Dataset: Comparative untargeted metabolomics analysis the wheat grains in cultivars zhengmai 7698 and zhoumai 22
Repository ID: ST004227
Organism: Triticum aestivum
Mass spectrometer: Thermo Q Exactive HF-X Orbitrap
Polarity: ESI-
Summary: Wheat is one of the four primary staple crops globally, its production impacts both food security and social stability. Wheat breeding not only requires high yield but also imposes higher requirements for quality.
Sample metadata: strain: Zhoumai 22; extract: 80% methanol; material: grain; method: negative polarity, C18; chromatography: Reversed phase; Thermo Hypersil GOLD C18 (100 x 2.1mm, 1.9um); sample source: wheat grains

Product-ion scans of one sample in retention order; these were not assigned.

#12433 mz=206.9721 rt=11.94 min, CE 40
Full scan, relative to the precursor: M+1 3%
strong (>30%): 118.9919 162.9820 206.9721
medium (5-30%): 75.0020 161.0448

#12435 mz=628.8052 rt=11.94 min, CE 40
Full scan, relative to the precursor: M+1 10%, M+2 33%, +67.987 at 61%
strong (>30%): 93.9976 122.9074 212.2126 300.9716 301.0133 453.9957

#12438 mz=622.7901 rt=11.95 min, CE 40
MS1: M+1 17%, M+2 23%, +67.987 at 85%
strong (>30%): 213.4195
medium (5-30%): 50.7424 62.4611 110.0429 239.1208 300.9790
weak (<5%): 58.6300 168.3936

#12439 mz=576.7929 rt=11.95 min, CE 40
strong (>30%): 146.9603 174.9554 304.9140
medium (5-30%): 164.9279 214.0301 214.0562 300.9894 372.9012

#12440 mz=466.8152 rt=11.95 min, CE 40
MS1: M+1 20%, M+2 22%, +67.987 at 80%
strong (>30%): 146.9620 174.9554 214.0390 330.8436
medium (5-30%): 125.0281 146.1703 213.9672 213.9998 214.0761 214.1119 268.8896 276.8982 300.9725 301.0126 302.8361 320.8897 359.2354

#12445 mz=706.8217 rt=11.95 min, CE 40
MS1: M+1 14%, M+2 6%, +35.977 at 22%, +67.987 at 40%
strong (>30%): 300.9990
medium (5-30%): 68.9285 146.9616 174.9563 257.0499 290.9945

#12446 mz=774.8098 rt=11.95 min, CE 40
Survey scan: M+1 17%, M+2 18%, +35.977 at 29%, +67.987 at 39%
strong (>30%): 213.9804 214.0071 300.9879
medium (5-30%): 577.3522

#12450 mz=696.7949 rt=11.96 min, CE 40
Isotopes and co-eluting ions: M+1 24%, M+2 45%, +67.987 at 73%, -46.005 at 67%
strong (>30%): 216.1132
medium (5-30%): 70.0421 97.8704 170.1579 216.0911 300.9751 301.0088

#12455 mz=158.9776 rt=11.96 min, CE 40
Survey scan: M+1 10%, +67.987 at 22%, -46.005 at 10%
strong (>30%): 102.9875 130.9825
medium (5-30%): 70.9977 86.9926 114.9875 158.9774

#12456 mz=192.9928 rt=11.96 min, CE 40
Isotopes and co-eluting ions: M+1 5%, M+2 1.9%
strong (>30%): 105.0126 149.0027 192.9927
medium (5-30%): 61.0227 90.9324

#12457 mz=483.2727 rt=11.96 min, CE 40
strong (>30%): 148.9561 255.2331 278.9145 483.2730
medium (5-30%): 67.0603 120.9619 146.9622 152.9966 154.8997 164.9275 174.9570 222.9249 250.9228 300.9712 301.0097 330.8421 346.9082

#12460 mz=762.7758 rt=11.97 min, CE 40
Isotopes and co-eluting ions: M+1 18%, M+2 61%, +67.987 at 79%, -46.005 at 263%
strong (>30%): 265.7019 301.0064
medium (5-30%): 93.0108 160.9497 205.0119 209.8131

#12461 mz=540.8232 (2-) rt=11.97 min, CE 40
strong (>30%): 146.9616 174.9551 214.8186 255.2329 480.3165
medium (5-30%): 78.9582 83.5510 102.9488 148.9581 214.7929 278.9180 301.0037 304.9188 320.8896 357.6952 404.8664 884.7612 994.3503

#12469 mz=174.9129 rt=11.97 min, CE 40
strong (>30%): 146.9602
medium (5-30%): 118.9651

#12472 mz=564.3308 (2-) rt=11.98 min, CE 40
strong (>30%): 146.9603 174.9555 304.9141 434.8717
medium (5-30%): 215.8432 279.2326 300.9821 504.3096

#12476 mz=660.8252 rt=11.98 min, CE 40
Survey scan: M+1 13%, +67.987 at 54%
strong (>30%): 217.0738 300.9786
medium (5-30%): 217.0485 262.7726 592.9037

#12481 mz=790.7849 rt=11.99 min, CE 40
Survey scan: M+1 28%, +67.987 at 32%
strong (>30%): 92.0151 99.0842 135.8426 220.0370 220.0576 220.0773 300.9682 301.0171 710.1720

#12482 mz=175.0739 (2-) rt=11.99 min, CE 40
strong (>30%): 146.9602
medium (5-30%): 118.9651

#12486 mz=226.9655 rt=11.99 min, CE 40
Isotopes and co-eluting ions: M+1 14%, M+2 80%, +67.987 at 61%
strong (>30%): 130.9826 158.9778
medium (5-30%): 78.9582 86.9927 102.9875 114.9874 150.9151 164.9267 180.9230
weak (<5%): 70.9981 136.9321

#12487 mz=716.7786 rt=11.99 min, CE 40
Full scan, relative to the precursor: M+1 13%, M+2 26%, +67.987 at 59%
strong (>30%): 300.9756 301.0170 709.9810
medium (5-30%): 77.0050 211.9323 290.2855 529.5519

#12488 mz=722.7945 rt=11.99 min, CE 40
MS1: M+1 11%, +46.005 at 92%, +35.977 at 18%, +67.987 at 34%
strong (>30%): 62.3808 217.6681 217.6939
medium (5-30%): 60.7005 85.8204 300.9705 301.0048

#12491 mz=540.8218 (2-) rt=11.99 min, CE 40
strong (>30%): 146.9618 174.9555 214.0722 214.0986 255.2315 480.3089
medium (5-30%): 242.9448 278.9171 301.0082 304.9172 320.8907 350.8871

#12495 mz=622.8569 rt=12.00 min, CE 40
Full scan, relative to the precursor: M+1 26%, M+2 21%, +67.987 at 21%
strong (>30%): 88.9091 161.0634 300.9919 301.0491 318.8379 365.3091 517.3734
medium (5-30%): 98.8732
